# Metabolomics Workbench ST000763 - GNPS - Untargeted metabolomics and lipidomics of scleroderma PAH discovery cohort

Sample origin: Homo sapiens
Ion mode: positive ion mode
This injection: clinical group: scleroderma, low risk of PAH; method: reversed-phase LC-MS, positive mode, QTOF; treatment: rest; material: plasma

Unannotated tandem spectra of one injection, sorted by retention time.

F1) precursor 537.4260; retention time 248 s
{"mass": [59.0634,100.1126,281.0499,282.0538,385.3006,417.2915,433.2988,451.3178,477.2350,477.3307,504.1165,519.4824,520.2515,537.4261],
 "rel_int": [18,3,6,6,3,2,14,1,1,2,1,9,2,100]}

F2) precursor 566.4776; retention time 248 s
{"mass": [88.1129,369.3515,419.3486,479.3733,531.4764,549.4630,566.4731],
 "rel_int": [27,100,8,56,7,6,75]}

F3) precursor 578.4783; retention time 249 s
{"mass": [100.1128,153.0523,307.2290,391.3210,419.3513,461.3593,479.3723,525.4640,543.4779,561.4860,578.4778],
 "rel_int": [9,4,5,7,23,14,100,5,15,37,86]}

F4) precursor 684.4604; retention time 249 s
{"mass": [184.0716,237.1592,355.0771,429.0842,546.2567,611.3603,624.2560,624.3071,667.3312,667.3618,667.5339,684.4573],
 "rel_int": [24,2,2,2,1,3,1,1,3,2,6,100]}

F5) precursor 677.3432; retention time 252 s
{"mass": [59.0638,558.1835,616.1764,617.1802,677.3474],
 "rel_int": [11,2,7,53,100]}

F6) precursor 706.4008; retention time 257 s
{"mass": [88.0764,88.1134,100.1140,184.0656,184.0799,324.1848,497.9812,584.2790,606.3259,607.3359,607.4402,646.1707,646.2084,646.2657,648.5082,648.5228,671.4467,689.3514,689.4385,689.5090,706.3942],
 "rel_int": [4,14,3,1,3,1,2,1,2,3,1,9,5,5,6,5,8,7,2,6,100]}

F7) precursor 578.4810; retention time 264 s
{"mass": [100.1129,419.3546,461.3643,479.3727,525.4594,543.4735,561.4855],
 "rel_int": [8,13,7,24,4,28,100]}

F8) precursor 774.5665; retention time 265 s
{"mass": [184.0737,756.5535,774.5600],
 "rel_int": [23,81,100]}

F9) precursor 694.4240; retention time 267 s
{"mass": [100.1119,579.5320,694.4147],
 "rel_int": [5,100,49]}

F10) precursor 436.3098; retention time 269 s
{"mass": [57.0746,71.0902,113.1322,149.0228,167.0337,279.1642,292.1950,352.2600,353.2149,374.2710,376.2897,380.2870,391.2847,419.1650,419.3190],
 "rel_int": [4,6,4,58,11,7,6,5,5,16,100,4,72,18,6]}

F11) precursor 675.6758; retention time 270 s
{"mass": [184.0728,185.0763,186.0775,303.3032,321.3153,338.3420,675.6740],
 "rel_int": [33,10,5,6,11,100,39]}

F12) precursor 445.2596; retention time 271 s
{"mass": [164.9864,165.0817,179.0012,247.0661,296.9937,312.3109,427.2537,428.3837],
 "rel_int": [8,6,15,10,9,9,100,16]}

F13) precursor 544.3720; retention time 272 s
{"mass": [100.1134,237.0227,417.1546,484.1588,484.1929,484.2192,509.3481,527.3514,544.3694],
 "rel_int": [55,3,9,4,3,4,4,3,100]}

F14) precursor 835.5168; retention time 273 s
{"mass": [184.0728,219.1732,417.1589,418.1629,419.1633,487.2237,498.2221,499.2241,593.2689,594.2634,650.3361,706.3651,706.3837,706.4086,715.4377,762.4257,775.4944,775.5200,800.5176,817.5437,818.4811,818.5110],
 "rel_int": [9,16,64,100,68,6,9,5,21,35,20,7,7,9,6,18,7,5,11,6,24,17]}

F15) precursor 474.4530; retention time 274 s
{"mass": [147.0209,165.0310,229.0023,361.0964,362.0996,417.1592,418.1628],
 "rel_int": [11,5,4,5,11,27,100]}

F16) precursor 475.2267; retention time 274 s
{"mass": [147.0211,361.0969,363.1023,417.1599,418.1617,419.1652,475.2268],
 "rel_int": [8,4,7,7,34,100,71]}

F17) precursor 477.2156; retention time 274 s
{"mass": [213.1630,215.1430,223.0517,243.1744,271.2058,279.1145,305.0338,335.1774,361.0967,417.1590,477.2169],
 "rel_int": [4,13,21,6,23,35,20,66,47,100,7]}

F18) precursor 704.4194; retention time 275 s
{"mass": [605.3146,644.2961,704.4204],
 "rel_int": [100,12,49]}

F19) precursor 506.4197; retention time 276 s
{"mass": [70.0658,88.0772,88.1142,116.1048,227.2239,321.0276,377.0952,407.3560,433.1468,433.1753,489.2070,489.2347,489.3279],
 "rel_int": [4,61,100,13,19,21,89,19,50,9,66,4,19]}

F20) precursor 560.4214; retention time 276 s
{"mass": [88.0775,88.1132,361.1819,361.1986,417.1475,417.2511,417.2704,473.3187,560.4214],
 "rel_int": [4,17,4,3,4,4,4,14,100]}

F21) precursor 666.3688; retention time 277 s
{"mass": [509.1846,565.2475,621.3096,666.3673],
 "rel_int": [12,9,100,84]}

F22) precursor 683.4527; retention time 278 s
{"mass": [510.1887,511.1912,566.2513,567.2523,622.3132,623.3165],
 "rel_int": [10,16,6,18,18,100]}

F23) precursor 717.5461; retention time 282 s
{"mass": [97.0770,184.0729,614.3832,621.3190,644.3010],
 "rel_int": [100,80,11,11,8]}

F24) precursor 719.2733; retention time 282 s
{"mass": [58.0702,99.0919,184.0732,325.0855,367.0985,391.1304,547.1432,603.1978,659.2640,701.5568,717.0021,719.2763],
 "rel_int": [1,1,11,1,1,1,1,1,2,1,1,100]}

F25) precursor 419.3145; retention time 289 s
{"mass": [57.0734,71.0871,85.1026,127.1484,149.0236,275.1636,293.1742,419.3133],
 "rel_int": [5,18,9,12,61,21,8,100]}

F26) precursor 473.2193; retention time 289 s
{"mass": [147.0208,165.0322,210.9913,305.0338,361.0961,417.1594,473.2213],
 "rel_int": [10,5,5,7,8,100,54]}

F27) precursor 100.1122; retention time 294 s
{"mass": [55.0582,83.0881,100.1149],
 "rel_int": [100,73,64]}

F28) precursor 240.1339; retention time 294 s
{"mass": [59.0526,73.0296,85.0416,105.0378,111.0285,114.0276,127.0870,133.0905,139.0892,177.0574,180.9781,195.1141,195.1285,198.0925,222.1653,223.1467,240.1331],
 "rel_int": [2,3,23,3,3,2,51,3,7,3,4,2,4,5,4,4,100]}

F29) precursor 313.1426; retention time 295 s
{"mass": [91.0552,149.0229,184.1093,205.0864,239.0675,253.0216,313.1414],
 "rel_int": [85,100,5,29,16,4,62]}

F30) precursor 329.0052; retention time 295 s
{"mass": [98.9852,174.9896,176.9890,251.0020,252.9910,253.0068,329.0042],
 "rel_int": [80,34,16,27,35,8,100]}

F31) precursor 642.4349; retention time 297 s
{"mass": [105.0724,119.0837,512.1849,519.3286,623.4101,625.3029,625.3240,625.3483,625.4067,625.4567,642.4384],
 "rel_int": [17,5,6,6,5,9,10,7,100,9,85]}

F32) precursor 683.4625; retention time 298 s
{"mass": [59.0623,336.1800,511.2145,566.2631,567.2701,623.3191,623.3837,623.4415],
 "rel_int": [7,5,6,6,6,100,6,24]}

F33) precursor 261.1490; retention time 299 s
{"mass": [54.9895,88.1124,96.9573,98.9761,99.9775,139.9980,140.9656,141.0026,158.9967,159.0393,160.0034,160.0328,160.0427,200.0200,200.0649,201.0267,201.0637,220.0905,244.1160,244.1634],
 "rel_int": [6,6,10,100,28,20,5,21,24,22,28,12,17,11,8,15,39,9,9,12]}

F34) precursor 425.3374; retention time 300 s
{"mass": [88.1177,100.1115,165.0990,167.0789,172.9762,172.9874,209.1728,215.0329,216.9641,239.1530,313.1783,325.2869,326.2877,408.3506,408.3792,425.3382],
 "rel_int": [2,3,4,3,2,2,2,6,5,5,5,7,8,7,3,100]}

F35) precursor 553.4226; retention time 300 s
{"mass": [59.0633,100.1117,372.0904,454.4165,535.5220,536.3443,536.5072,553.4171],
 "rel_int": [25,12,12,13,14,16,3,100]}

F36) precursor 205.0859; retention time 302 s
{"mass": [128.9564,145.0500,145.0611,170.9652],
 "rel_int": [63,67,100,36]}

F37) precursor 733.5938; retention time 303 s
{"mass": [184.0732,675.5428,733.5964],
 "rel_int": [29,100,17]}

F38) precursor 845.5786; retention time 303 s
{"mass": [184.0755,192.1454,219.1771,225.1764,455.3076,455.3393,632.3372,688.3713,688.4047,697.5110,697.5446,785.4403,785.4819,787.6041,787.6230,827.5347,845.5768],
 "rel_int": [4,1,1,1,1,1,1,2,1,1,1,1,17,7,4,1,100]}

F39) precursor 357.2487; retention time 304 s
{"mass": [86.0966,118.9217,135.9253,159.1253,162.9483,184.0808,222.0194,236.2353,348.2446,357.2493],
 "rel_int": [5,9,3,2,28,6,9,9,36,100]}

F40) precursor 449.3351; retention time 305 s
{"mass": [59.0629,349.2260,350.3245,350.3368,449.3379],
 "rel_int": [49,3,2,14,100]}

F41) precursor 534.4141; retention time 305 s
{"mass": [100.1119,161.1307,263.1642,311.2586,439.1247,499.3748,517.3856,534.4186],
 "rel_int": [6,15,15,80,10,100,7,59]}

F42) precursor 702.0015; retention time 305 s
{"mass": [86.0938,184.0748,219.1674,264.2712,280.2677,341.0270,355.0753,360.9857,371.1060,447.2682,456.2581,456.2787,474.4459,474.4658,492.4787,518.2618,669.3746,669.3984,672.4492,672.4736,672.9854,702.0067],
 "rel_int": [2,3,1,1,1,1,1,3,3,1,1,3,1,4,11,1,1,1,2,4,1,100]}

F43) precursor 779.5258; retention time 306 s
{"mass": [184.0734,514.4604,638.4504,697.5258,748.5016,779.5325],
 "rel_int": [6,8,21,71,3,100]}

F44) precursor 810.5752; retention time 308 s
{"mass": [184.0725,750.4728,752.5190,810.5824],
 "rel_int": [17,7,100,77]}

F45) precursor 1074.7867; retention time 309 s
{"mass": [104.1062,165.0871,514.4569,638.4559,638.4808,697.5238,697.5605,698.5257,699.5229,776.4851,780.4853,1014.5361,1043.7584,1043.8947,1056.6837,1074.7765],
 "rel_int": [3,2,5,2,2,43,6,36,4,5,4,7,15,6,6,100]}

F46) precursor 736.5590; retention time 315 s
{"mass": [184.0723,678.5063,736.5603],
 "rel_int": [19,100,24]}

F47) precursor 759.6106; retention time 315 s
{"mass": [184.0736,701.5585,759.6067],
 "rel_int": [26,100,19]}

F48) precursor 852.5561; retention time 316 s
{"mass": [184.0732,575.5029,834.5904,835.5305,852.5506],
 "rel_int": [5,100,5,14,62]}

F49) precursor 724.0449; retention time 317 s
{"mass": [540.4722,541.4792,664.4620,665.4705,724.0419],
 "rel_int": [68,27,100,46,16]}

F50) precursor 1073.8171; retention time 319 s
{"mass": [584.2531,664.4720,723.5381,724.5464,1073.8153],
 "rel_int": [5,14,100,5,92]}

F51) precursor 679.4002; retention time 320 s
{"mass": [59.0634,184.0730,185.0756,186.0786,621.3433],
 "rel_int": [50,100,29,7,50]}

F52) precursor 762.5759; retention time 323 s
{"mass": [184.0732,704.5226,762.5750],
 "rel_int": [16,100,30]}

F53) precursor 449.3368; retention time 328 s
{"mass": [59.0636,350.3386,366.2203,431.3612,431.3878,449.3385],
 "rel_int": [43,10,9,3,7,100]}

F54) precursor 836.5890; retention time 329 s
{"mass": [184.0725,778.5360,836.5821],
 "rel_int": [12,100,22]}

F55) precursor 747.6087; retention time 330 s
{"mass": [184.0727,689.5583,729.5870,747.6016],
 "rel_int": [44,71,4,100]}

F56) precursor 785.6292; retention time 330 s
{"mass": [184.0732,310.3099,727.5759,768.5528],
 "rel_int": [29,7,100,7]}

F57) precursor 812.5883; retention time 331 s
{"mass": [184.0732,754.5370,812.5872],
 "rel_int": [13,100,23]}

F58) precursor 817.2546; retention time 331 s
{"mass": [59.0636,179.1059,184.0712,219.1744,536.3469,564.3514,608.3737,632.3243,730.5267,730.5590,730.6016,754.5325,758.5471,758.5820,759.5697,776.4924,776.5258,777.5251,800.4850,800.5078,800.5377,817.2597],
 "rel_int": [10,14,10,23,3,4,5,4,49,15,4,15,7,8,7,4,5,16,4,8,15,100]}

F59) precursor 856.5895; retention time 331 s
{"mass": [184.0730,550.3503,591.3881,628.2805,631.4091,631.4285,632.4326,633.4348,671.4571,673.4589,711.4743,752.5396,753.5219,754.5360,755.5343,755.5662,756.5322,757.5717,796.4769,798.5630,825.9943,834.5142],
 "rel_int": [89,10,10,23,8,8,18,40,36,13,8,8,20,49,67,8,27,11,20,100,9,9]}

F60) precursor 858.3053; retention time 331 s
{"mass": [59.0621,83.0845,100.1126,184.0739,593.4555,649.5234,717.4520,756.5386,776.5200,778.5408,800.5070,800.5908,828.5253,855.8567,858.3084],
 "rel_int": [1,1,10,3,6,2,3,2,27,2,2,3,1,3,100]}

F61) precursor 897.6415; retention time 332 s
{"mass": [100.1106,184.0706,283.0137,506.2498,507.2689,538.5218,556.5299,583.2874,637.5434,752.5219,754.5175,755.5344,777.5119,798.5468,798.5801,809.5956,837.4693,837.5187,837.5486,853.5423,880.6300,897.6321],
 "rel_int": [7,6,6,11,7,12,36,8,8,13,9,16,6,7,8,8,6,43,17,40,48,100]}

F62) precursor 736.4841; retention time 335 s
{"mass": [184.0788,343.2650,391.2774,449.2664,456.3075,482.3221,508.3490,547.4695,553.4460,553.4818,556.5160,574.5205,595.4690,611.2468,637.3441,677.4623,736.4925],
 "rel_int": [12,5,5,4,5,6,6,50,5,34,19,14,100,5,5,50,92]}

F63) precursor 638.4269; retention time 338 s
{"mass": [88.1118,335.1779,453.1220,509.1850,565.2503,621.3074,638.4332],
 "rel_int": [5,5,7,22,14,100,19]}
